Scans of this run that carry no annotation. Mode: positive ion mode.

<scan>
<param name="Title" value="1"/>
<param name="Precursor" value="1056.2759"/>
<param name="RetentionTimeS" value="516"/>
<Mz>223.0663 267.0006 281.0513 297.0923 341.0139 355.0728 371.1010 429.0730 429.0901 445.1128 503.1146 519.1288 519.1447 968.7858 1056.2762</Mz>
<h>9 17 53 5 50 108 157 11 70 72 14 18 17 26 999</h>
</scan>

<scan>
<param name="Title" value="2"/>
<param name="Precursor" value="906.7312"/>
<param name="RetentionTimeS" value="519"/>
<Mz>277.2167 295.2258 491.3728 575.5035 577.5172 589.4819 591.4976 607.4902 615.4974 617.5171 633.5047 747.6118 853.7266 871.7357 889.7458</Mz>
<h>93 37 172 146 608 564 140 116 868 37 316 396 148 999 231</h>
</scan>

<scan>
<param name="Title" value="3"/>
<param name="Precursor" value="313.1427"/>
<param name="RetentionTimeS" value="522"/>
<Mz>91.0550 149.0221 205.0819 239.0637</Mz>
<h>532 999 202 55</h>
</scan>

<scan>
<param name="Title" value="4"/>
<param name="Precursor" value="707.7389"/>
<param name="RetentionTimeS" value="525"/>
<Mz>88.1146 266.2917 407.3120 409.3322 410.3363 434.3292 523.4671 524.4730 574.4891 602.6171 620.6310 672.6057 690.5601 707.7368</Mz>
<h>374 19 15 13 15 17 13 44 12 30 115 22 15 999</h>
</scan>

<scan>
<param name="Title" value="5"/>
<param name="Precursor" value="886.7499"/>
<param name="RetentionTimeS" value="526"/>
<Mz>569.4518 571.4694 573.4859 575.4984 589.4747 595.4714 597.4856 599.5021 601.5155 615.4951 833.6949 851.7099 869.7160 886.7420</Mz>
<h>31 76 104 89 70 92 51 81 34 37 38 999 63 695</h>
</scan>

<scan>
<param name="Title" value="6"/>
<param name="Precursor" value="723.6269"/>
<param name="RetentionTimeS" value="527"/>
<Mz>59.0641 203.1760 408.3681 409.3277 426.3913 575.5059 580.3589 608.5773 706.5023 706.6131 723.6227</Mz>
<h>134 6 11 9 5 7 10 6 116 21 999</h>
</scan>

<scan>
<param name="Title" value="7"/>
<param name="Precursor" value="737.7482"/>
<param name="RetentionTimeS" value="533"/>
<Mz>88.1142 435.3466 436.3503 437.3542 438.3627 439.3690 440.3724 464.3839 465.3843 490.3944 491.4018 492.4052 518.4242 519.4338 520.4377 521.4451 522.4515 548.4702 549.4753 550.4830 602.5242 603.5292 604.5295 632.6341 650.6393 702.5824 720.6086 737.7454</Mz>
<h>372 73 226 383 513 479 313 69 114 81 141 126 89 179 228 115 132 115 119 184 123 246 626 187 74 78 262 999</h>
</scan>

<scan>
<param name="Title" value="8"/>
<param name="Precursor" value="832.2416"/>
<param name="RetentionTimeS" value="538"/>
<Mz>88.1131 207.0335 221.0827 267.0035 281.0513 341.0184 355.0697 400.9960 415.0361 429.0900 489.0568 503.1031 574.4790 575.4903 577.1260 599.5089 600.5103 832.2382</Mz>
<h>21 12 45 10 81 36 270 8 23 45 12 46 12 10 18 15 49 999</h>
</scan>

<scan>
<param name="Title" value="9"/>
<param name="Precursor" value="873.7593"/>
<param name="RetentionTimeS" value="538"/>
<Mz>313.2641 562.4927 573.4830 574.4572 574.4996 575.5003 576.4684 576.5025 577.5141 579.5279 587.4813 589.4868 591.4989 599.4965 600.4995 601.5187 602.4995 602.5303 613.4831 614.4753 616.4912 617.5065 838.6615 838.6878 855.7429 856.7147 856.7635 873.7483</Mz>
<h>16 33 77 38 25 151 23 77 104 29 19 37 28 32 53 81 19 31 27 21 20 91 28 27 92 201 28 999</h>
</scan>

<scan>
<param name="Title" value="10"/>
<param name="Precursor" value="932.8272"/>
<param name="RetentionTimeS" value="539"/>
<Mz>88.1142 277.2154 295.2252 491.3755 493.3868 533.4211 577.5180 598.4892 599.4928 601.5165 602.5233 603.5311 604.5395 605.5431 613.4800 614.4863 615.4958 616.5016 617.5085 631.4920 632.4950 633.5035 797.6560 879.7343 881.7451 897.7466 914.7737 915.7598</Mz>
<h>100 59 62 64 175 123 79 58 76 153 172 759 177 239 142 164 486 121 198 204 457 815 59 319 541 999 175 238</h>
</scan>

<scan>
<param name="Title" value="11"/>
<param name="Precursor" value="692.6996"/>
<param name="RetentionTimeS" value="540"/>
<Mz>59.0616 409.3159 577.5181 616.6386 675.6238 675.6531 692.7034</Mz>
<h>55 15 432 112 78 39 999</h>
</scan>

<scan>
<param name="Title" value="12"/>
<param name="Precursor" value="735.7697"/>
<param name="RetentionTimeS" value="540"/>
<Mz>412.3535 434.3310 435.3464 436.3508 437.3623 438.3638 440.3805 461.3618 462.3670 463.3762 464.3812 489.3934 490.3982 518.4265 519.4369 520.4407 522.4630 547.4733 548.4718 549.4843 550.4921 574.4908 575.5020 576.5057 602.5215 630.5552 718.6068 735.7684</Mz>
<h>64 62 183 276 374 533 154 299 525 102 192 135 266 114 63 156 106 200 634 198 587 143 226 999 378 136 216 92</h>
</scan>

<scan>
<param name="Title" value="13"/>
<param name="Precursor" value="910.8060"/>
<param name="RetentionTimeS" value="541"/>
<Mz>275.1976 277.2146 549.4851 565.4753 573.4828 575.5080 577.5178 579.5280 589.4835 591.4875 593.5081 597.4899 599.4986 601.5182 611.4637 613.4807 615.5001 618.5110 619.5248 623.4991 637.4857 637.5399 751.6359 857.7515 864.6873 875.7445 892.7102 893.7211</Mz>
<h>31 40 42 42 38 73 324 69 132 69 180 103 128 193 239 401 151 56 510 47 45 104 33 57 50 326 62 999</h>
</scan>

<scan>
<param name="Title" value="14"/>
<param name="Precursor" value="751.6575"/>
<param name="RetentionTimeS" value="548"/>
<Mz>59.0632 88.1109 161.1304 453.3673 473.3587 478.3850 479.4135 495.3322 501.3909 523.4523 524.4619 537.5000 545.4414 545.4670 548.4764 548.4896 549.4800 552.5113 751.6520</Mz>
<h>150 8 8 10 7 5 5 10 5 21 5 5 14 10 9 7 5 13 999</h>
</scan>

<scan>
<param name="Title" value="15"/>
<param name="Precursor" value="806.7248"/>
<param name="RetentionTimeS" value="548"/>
<Mz>88.1139 507.4081 519.4404 533.4181 547.4705 549.4896 575.5032 577.5203 789.6610 806.7152</Mz>
<h>316 15 20 25 378 20 488 16 33 999</h>
</scan>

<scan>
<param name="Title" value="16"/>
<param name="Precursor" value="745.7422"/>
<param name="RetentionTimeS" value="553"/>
<Mz>88.1142 184.0676 417.3515 461.3950 463.3791 465.3835 465.4025 467.4020 471.4262 489.3739 489.3932 491.3982 491.4077 499.4499 517.4293 519.4419 545.4311 545.4513 545.4693 573.4841 575.5132 601.5148 604.5461 630.5688 680.6329 727.6262 728.6874 745.7488</Mz>
<h>705 31 77 22 168 33 65 22 82 22 45 50 22 45 63 63 24 126 71 257 187 268 62 25 26 161 54 999</h>
</scan>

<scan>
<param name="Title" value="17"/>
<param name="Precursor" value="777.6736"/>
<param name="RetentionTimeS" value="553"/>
<Mz>59.0638 463.3682 463.3809 465.3924 480.4154 489.3708 491.4084 493.4256 505.4142 506.4230 517.4312 519.4279 521.3491 524.4741 537.4722 545.4617 547.4819 549.3957 549.4718 571.4683 573.4911 575.4958 577.5240 578.5071 601.5247 662.6444 759.7307 777.6653</Mz>
<h>108 10 9 37 16 8 16 8 8 12 14 17 8 8 19 15 9 11 12 59 28 20 33 14 18 9 10 999</h>
</scan>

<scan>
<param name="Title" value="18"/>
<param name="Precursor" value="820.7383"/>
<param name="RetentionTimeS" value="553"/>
<Mz>74.0999 88.1144 102.1291 313.2702 521.4575 523.3764 523.4662 523.4837 524.4695 547.4727 549.4916 551.4769 551.5165 563.4667 564.4697 564.4907 575.4935 575.5108 577.5198 603.5319 603.5417 775.7390 785.6858 803.6200 803.6816 803.7642 820.7305</Mz>
<h>20 12 171 14 55 7 20 44 17 104 112 7 7 41 35 6 23 47 20 13 10 8 25 8 31 8 999</h>
</scan>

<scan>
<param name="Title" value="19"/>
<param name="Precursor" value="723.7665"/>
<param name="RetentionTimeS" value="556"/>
<Mz>88.1146 311.2667 339.2872 340.2976 409.3378 410.3357 423.3524 423.3860 424.3360 424.3546 424.3897 437.3606 449.3633 450.3712 578.5213 590.5193 608.5753 618.5440 636.6647 663.4586 688.6289 706.6401 723.7680</Mz>
<h>262 42 93 111 40 58 45 136 33 43 136 35 39 116 81 79 52 60 145 46 999 108 670</h>
</scan>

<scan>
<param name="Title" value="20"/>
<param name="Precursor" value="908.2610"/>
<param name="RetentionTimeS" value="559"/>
<Mz>59.0645 221.0841 355.0739 356.0634 429.0798 431.0791 575.4958 577.5143 578.5281 579.5302 580.5530 589.5232 590.5214 591.4968 591.5264 601.5220 604.5355 606.5528 608.5272 617.5069 634.4838 634.5038 635.5366 857.7458 872.7491 873.7609 890.7778 908.2590</Mz>
<h>58 49 80 106 44 54 48 168 82 69 58 48 67 42 43 137 142 54 98 101 42 67 50 93 176 75 53 999</h>
</scan>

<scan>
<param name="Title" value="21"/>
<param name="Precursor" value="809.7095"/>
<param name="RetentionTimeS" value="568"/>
<Mz>88.1143 89.1178 523.4852 524.4737 536.4355 549.4833 550.4946 551.4947 552.5093 577.5193 578.5206 606.5445 792.6794</Mz>
<h>438 60 34 107 32 120 208 60 112 393 999 77 75</h>
</scan>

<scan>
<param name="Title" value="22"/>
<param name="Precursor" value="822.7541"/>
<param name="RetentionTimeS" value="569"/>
<Mz>74.0988 75.1014 88.1141 102.1291 521.4528 522.5306 523.4719 524.4680 524.5242 547.4659 549.3994 549.4887 551.4786 551.5020 551.5240 563.5027 565.4747 577.5212 591.5472 777.7537 787.7113 787.7694 804.7737 805.6489 805.7023 805.7729 822.7480</Mz>
<h>52 10 11 201 6 7 54 9 7 10 6 112 7 22 7 57 10 52 6 7 7 10 13 18 9 66 999</h>
</scan>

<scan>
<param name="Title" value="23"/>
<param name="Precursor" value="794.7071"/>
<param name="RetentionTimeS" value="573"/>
<Mz>492.4081 493.4146 494.4217 495.4263 496.4317 497.4384 518.4330 519.4261 520.4366 521.4465 522.4470 523.4548 547.4700 548.4651 549.4743 550.4794 551.4856 575.4950 576.4974 577.5005 578.5161 579.5135 603.5206 604.5243 605.5310 759.6569 777.6736 794.7039</Mz>
<h>18 56 95 121 112 56 14 25 60 69 67 30 13 33 48 32 23 37 56 63 50 38 24 41 52 12 44 999</h>
</scan>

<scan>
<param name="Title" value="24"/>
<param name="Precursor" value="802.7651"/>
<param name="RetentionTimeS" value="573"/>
<Mz>264.2685 481.4229 502.3969 502.4976 503.4064 505.4218 507.4395 520.5090 522.5248 527.4075 528.4111 529.4185 540.5383 545.4581 547.4731 557.4586 561.4877 573.4905 575.5026 577.5231 578.5226 579.5244 601.5190 784.7537 785.6641</Mz>
<h>205 50 61 185 122 128 59 49 111 34 90 144 41 51 118 35 34 50 66 53 253 370 270 999 69</h>
</scan>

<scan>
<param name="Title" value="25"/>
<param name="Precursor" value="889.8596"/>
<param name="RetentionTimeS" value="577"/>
<Mz>88.1139 89.1172 116.1424 277.2167 339.2895 351.2538 572.4728 575.5035 576.5058 577.5181 578.5227 589.4809 590.4865 591.4981 592.5023 597.4921 601.5066 602.5229 603.5310 604.5308 615.4956 616.4986 617.5258 618.5165 854.7332 871.7548 872.7375 889.8726</Mz>
<h>242 59 44 49 42 36 37 354 673 231 392 211 303 159 239 35 35 77 41 62 351 956 53 114 287 40 999 131</h>
</scan>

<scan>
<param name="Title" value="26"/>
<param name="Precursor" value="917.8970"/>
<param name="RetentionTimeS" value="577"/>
<Mz>277.2168 492.3775 572.4747 577.5209 578.5237 590.4866 599.5031 600.5075 601.5189 602.5225 603.5345 604.5392 605.5497 606.5532 615.4988 616.5026 617.5143 618.5180 619.5293 620.5332 644.5312 882.7631 900.7726</Mz>
<h>35 32 44 41 66 31 74 158 296 552 183 372 79 154 169 338 493 975 150 302 77 357 999</h>
</scan>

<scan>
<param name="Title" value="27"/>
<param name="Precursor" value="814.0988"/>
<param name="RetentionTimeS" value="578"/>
<Mz>88.1083 88.1216 516.5107 552.5153 796.6884</Mz>
<h>347 99 999 83 199</h>
</scan>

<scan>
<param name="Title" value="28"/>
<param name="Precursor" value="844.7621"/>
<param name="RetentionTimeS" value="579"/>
<Mz>261.2219 262.2249 263.2356 543.4412 544.4453 545.4546 546.4605 547.4641 548.4764 549.4790 571.4738 572.4763 573.4801 574.4910 575.4958 597.4872 598.4924 599.4991 600.5075 601.5104 809.6914 826.6990 827.7036</Mz>
<h>48 41 37 55 150 455 931 999 497 485 112 379 464 51 61 38 155 325 490 657 139 43 937</h>
</scan>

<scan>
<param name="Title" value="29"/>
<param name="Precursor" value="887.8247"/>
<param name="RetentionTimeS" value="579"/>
<Mz>88.1139 575.5040 576.5069 578.5207 601.5194 602.5246 604.5407 614.4888 870.7268</Mz>
<h>150 547 999 30 31 52 39 36 256</h>
</scan>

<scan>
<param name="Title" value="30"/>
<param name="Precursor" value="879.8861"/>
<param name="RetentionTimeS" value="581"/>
<Mz>102.1280 281.0540 355.0685 356.0705 371.0991 562.4849 563.5054 564.5074 566.5180 576.5092 577.5211 578.5228 579.5247 580.4992 580.5295 588.5015 592.5031 592.5444 602.5283 605.5140 605.5498 606.5262 620.5363 844.7786 861.8002 862.6971 862.7568 879.8749</Mz>
<h>217 117 243 139 184 116 436 559 218 228 368 629 314 213 235 123 159 109 147 372 130 999 181 157 107 135 499 962</h>
</scan>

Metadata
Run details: run type: pooled QC; method: positive ion mode
Data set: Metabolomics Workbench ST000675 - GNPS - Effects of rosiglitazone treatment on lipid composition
